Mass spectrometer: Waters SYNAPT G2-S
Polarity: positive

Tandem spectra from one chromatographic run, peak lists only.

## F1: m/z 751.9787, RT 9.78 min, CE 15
strong (>30%): 89.0601 177.1102 732.4540 739.4435 741.4617 741.6215 741.8530 750.4567 750.4724 751.9713
medium (5-30%): 547.3432 607.3726 680.7119 696.3063 738.2039 746.5273

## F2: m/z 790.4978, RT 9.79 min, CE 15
strong (>30%): 790.4891
medium (5-30%): 89.0595 709.4310 753.4678 756.8721 788.8784
weak (<5%): 133.0852 719.7682 765.6364 768.4764 777.0792 777.2683 782.8221 786.2791 788.8100 788.9765

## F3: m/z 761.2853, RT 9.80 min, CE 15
strong (>30%): 184.0728 759.6691 761.2916
medium (5-30%): 89.0599 431.2562 720.6966 723.4489 732.8420 733.2494 735.6637 739.4553 745.7262 746.4571 748.7972 751.4760 759.4684 759.6423

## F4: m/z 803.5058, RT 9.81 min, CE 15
strong (>30%): 803.5041
medium (5-30%): 89.0595 133.0861 184.0721 710.2292 745.9550 771.4733 773.1305 791.2951 791.4642 791.4880 791.5070 791.8820 795.6276 801.4996

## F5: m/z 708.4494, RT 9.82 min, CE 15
strong (>30%): 89.0590 565.3481 659.3931 680.4233 685.4191 687.4312 690.5764 694.6262 695.0198 696.4277 697.4194 697.4376 698.0331 698.4156 708.4594
medium (5-30%): 177.1124 431.2523 511.3211 644.3991 682.8070 693.9412 694.4242 701.5627

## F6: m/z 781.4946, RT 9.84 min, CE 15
strong (>30%): 184.0724 781.4973
medium (5-30%): 89.0588 89.0625 133.0857 387.2332 612.1861 744.6600 747.8662 750.4635 753.2711 757.6410 767.7233 770.6324 770.8769 775.4699 779.3912 779.6849 779.8866 779.9780

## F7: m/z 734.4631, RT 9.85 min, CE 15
strong (>30%): 734.4658
medium (5-30%): 89.0605 199.0938 213.1092 474.2887 548.6573 557.0811 606.3735 668.4066 671.4150 706.4417 706.4637 718.0463 718.7842 720.2022 724.4578 724.7830 726.6184 732.9449

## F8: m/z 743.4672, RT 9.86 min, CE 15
strong (>30%): 89.0595 133.0862 741.8525 743.4711
medium (5-30%): 301.1642 533.3200 636.3856 664.4167 665.7358 688.8148 694.9485 697.4269 709.4620 726.1201 738.9656 741.4497 741.9543

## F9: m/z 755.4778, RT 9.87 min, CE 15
strong (>30%): 89.0591 755.4720
medium (5-30%): 133.0844 145.1222 193.1316 213.1078 416.7516 461.2670 523.9796 697.2736 724.4383 724.9689 736.7365 739.4565 743.6288 744.6516 744.8656 745.2612 751.4647 753.6563 753.8699

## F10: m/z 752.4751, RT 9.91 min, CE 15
strong (>30%): 715.4440 718.8312 752.4720 752.4838
medium (5-30%): 133.0847 617.3807 646.4042 674.5369 692.7103 698.9887 709.4377 712.4397 718.4453 727.1030 729.7897 735.7089 738.4545 738.4682 739.0678 739.1968 741.6585 742.0558 742.7050 744.1188 745.7183 750.3712

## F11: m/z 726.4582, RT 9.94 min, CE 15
strong (>30%): 726.4481
medium (5-30%): 89.0587 133.0861 373.2179 601.3820 645.7349 697.5918 697.9144 703.4306 707.2689 709.6725 712.2368 712.4389 712.6450 714.4526 714.7582 714.9340 715.0201 716.1617 716.7639 717.1227 719.7808 720.9371 723.9498 724.4427 724.7678 724.8618 724.9388 724.9545

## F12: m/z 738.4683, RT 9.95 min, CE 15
strong (>30%): 738.4670
medium (5-30%): 89.0593 431.2603 606.3752 697.4294 706.4449 706.8513 709.6604 709.7595 713.0345 717.4515 723.4443 723.4661 724.0380 724.2536 724.6776 726.6505 726.8559 727.0510 727.2507 727.4610 729.4547 731.5743 734.4738 736.4480 736.8796 736.9527

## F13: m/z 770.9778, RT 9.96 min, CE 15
strong (>30%): 770.9805
medium (5-30%): 89.0616 133.0879 475.2853 537.3320 563.3455 584.3544 648.9655 651.3865 688.8501 704.5914 735.8547 739.4373 743.7997 746.1162 749.2131 754.4743 756.4178 756.6716 759.4541 760.7959 762.3394 769.4669

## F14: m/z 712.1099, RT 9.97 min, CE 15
strong (>30%): 712.1039
medium (5-30%): 89.0596 133.0860 392.9022 417.2490 417.7359 530.9167 578.3530 656.7491 659.8101 661.7391 671.4244 676.4107 682.5375 682.9124 685.0773 690.4229 698.1852 700.0870 700.4370 700.8452 701.7225 703.5739 710.4343

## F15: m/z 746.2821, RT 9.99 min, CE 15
strong (>30%): 746.2908
medium (5-30%): 89.0588 133.0858 685.4184 688.4158 715.6342 718.9894 724.3138 728.0339 733.4565 734.0920 734.9453 736.1115 744.4699 744.6123 744.6579 744.6719 744.7816

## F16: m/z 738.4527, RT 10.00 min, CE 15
strong (>30%): 738.4625
weak (<5%): 89.0602 133.0861 461.2872 577.3623 586.6979 679.4144 679.9236 694.2689 697.4421 702.4326 709.4338 712.6306 714.2796 716.9351 718.2908 726.6505 727.2548 728.7834 728.9476 729.1238 729.4560

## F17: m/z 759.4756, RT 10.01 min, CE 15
strong (>30%): 759.4666
medium (5-30%): 125.0011 159.1361 184.0705 184.0753 213.1095 417.2452 579.3374 715.4304 724.0416 732.8687 736.1263 739.1209 747.2737 747.4767 747.6575 748.4705 749.2887 759.4828

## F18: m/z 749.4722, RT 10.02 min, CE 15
strong (>30%): 749.4758
medium (5-30%): 89.0598 417.2552 689.3549 718.2442 719.4357 721.9510 736.2474 738.4566 738.8521 739.4639 747.4611 747.6736 747.8663 747.9615

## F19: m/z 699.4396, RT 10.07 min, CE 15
strong (>30%): 89.0593 177.1126 213.1120 325.8556 445.2696 460.2914 506.2954 533.6592 537.3240 563.7438 573.3563 577.3489 609.8868 636.3987 671.4122 672.8395 674.4095 675.4193 678.4402 680.6979 685.4116 687.7476 689.9165 690.0970 690.7445 697.7442 699.4374

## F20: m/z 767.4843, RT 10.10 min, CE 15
strong (>30%): 767.4799
medium (5-30%): 637.3853 712.2532 741.4589 753.2141 753.4697 756.2866
weak (<5%): 89.0595 133.0863 403.2336 512.3074 571.1419 665.0742 696.2454 701.4292 702.4274 722.2852 727.4688 734.1146 738.6562 738.7767 748.9633 750.4794 755.7913 756.4749 756.8687 758.1493

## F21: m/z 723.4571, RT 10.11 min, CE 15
strong (>30%): 723.4565
medium (5-30%): 89.0600 133.0845 159.1368 177.1112 315.1757 359.2018 432.2703 502.4998 585.8240 592.3518 641.9293 655.2271 658.3373 666.4012 672.9197 682.2327 684.9885 691.6357 691.8448 694.4133 695.4268 697.4236 706.2455 709.4365 713.0244 713.8215 713.9420 721.4348

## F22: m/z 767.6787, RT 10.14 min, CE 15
strong (>30%): 767.6772
medium (5-30%): 89.0595 682.8365 704.0429 732.8467 738.4636 753.4592 756.0787 766.0457
weak (<5%): 519.9586 673.9533 680.6033 698.1277 725.4457 732.2680 733.1160 748.6284 749.1304 752.9918 753.4786 759.8661 766.0646 766.1302

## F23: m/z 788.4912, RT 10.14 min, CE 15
strong (>30%): 788.4935
medium (5-30%): 89.0584 184.0737 547.3538 678.1765 730.0997 734.4504 745.7103 753.4601 753.6561 753.8574 755.4464 756.2589 756.8013 759.2703 763.3013 763.3127 774.4777 774.7457 776.4666 776.6730 776.8871 780.1536

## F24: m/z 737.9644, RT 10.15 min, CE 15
strong (>30%): 89.0606 653.4078 704.6917 724.2444 725.2796 727.7933 729.2816 737.9575 737.9741
medium (5-30%): 87.0452 199.0934 459.2911 513.3129 635.3940 645.0020 653.8065 665.4286 667.9213 709.2523 709.2815 714.4409 720.0762 720.8595 725.2546 727.4458 729.1154 731.2989 736.2509

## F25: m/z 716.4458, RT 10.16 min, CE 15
strong (>30%): 716.4379
medium (5-30%): 89.0589 133.0869 417.2442 417.2712 432.2678 496.6944 505.2909 533.3214 557.3474 599.3745 658.5485 678.5816 683.0276 691.4265 695.2521 698.1596 699.2811 699.3646 703.2381 703.8279 706.4252 707.2717 712.0184

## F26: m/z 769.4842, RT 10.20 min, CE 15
strong (>30%): 89.0602 199.0924 704.8484 725.2808 731.6737 736.4487 738.6503 752.7348 759.0784 766.5024 767.8942 769.4768 769.4912
medium (5-30%): 504.3108 703.4537 729.9504 741.4727 749.4732 752.4751 753.4565 758.8732 761.8259

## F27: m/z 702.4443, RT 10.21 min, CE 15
strong (>30%): 702.4338
medium (5-30%): 89.0594 133.0862 145.1236 213.1094 454.4805 508.0735 519.8113 533.3350 540.7252 542.0002 563.3303 586.7812 612.0443 613.3788 636.0698 637.5461 655.4091 658.7440 663.9269 665.9781 668.0609 674.0263 680.1850 692.2539 692.4402 696.8785 698.4369

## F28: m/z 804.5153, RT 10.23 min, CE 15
strong (>30%): 89.0579 425.2654 431.2632 465.7413 528.9924 621.4730 622.4806 637.3805 731.4588 741.0366 751.4865 763.4975 767.4702 770.8728 772.5844 773.8731 792.3311 802.5067 802.9054

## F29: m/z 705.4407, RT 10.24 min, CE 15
strong (>30%): 670.4093 705.4460
medium (5-30%): 89.0597 101.0581 103.0742 159.1372 177.1138 391.4270 429.2716 438.2791 447.2832 456.2853 496.9529 505.3208 541.3405 547.9274 566.0297 570.5940 592.3516 602.3687 606.2968 628.3636 633.9967 668.0173 676.4247 676.9252 679.6732 695.2761 703.7218 703.7625

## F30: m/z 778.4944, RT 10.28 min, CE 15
strong (>30%): 778.4844 778.5029
medium (5-30%): 89.0592 191.1291 399.2305 650.7460 654.7456 669.5485 683.6705 684.7574 712.6014 726.4460 733.7640 736.3210 738.7841 743.4441 747.0663 751.8163 755.6149 764.0640 765.6795 766.3438 767.8108 775.6429 776.6810 776.9842
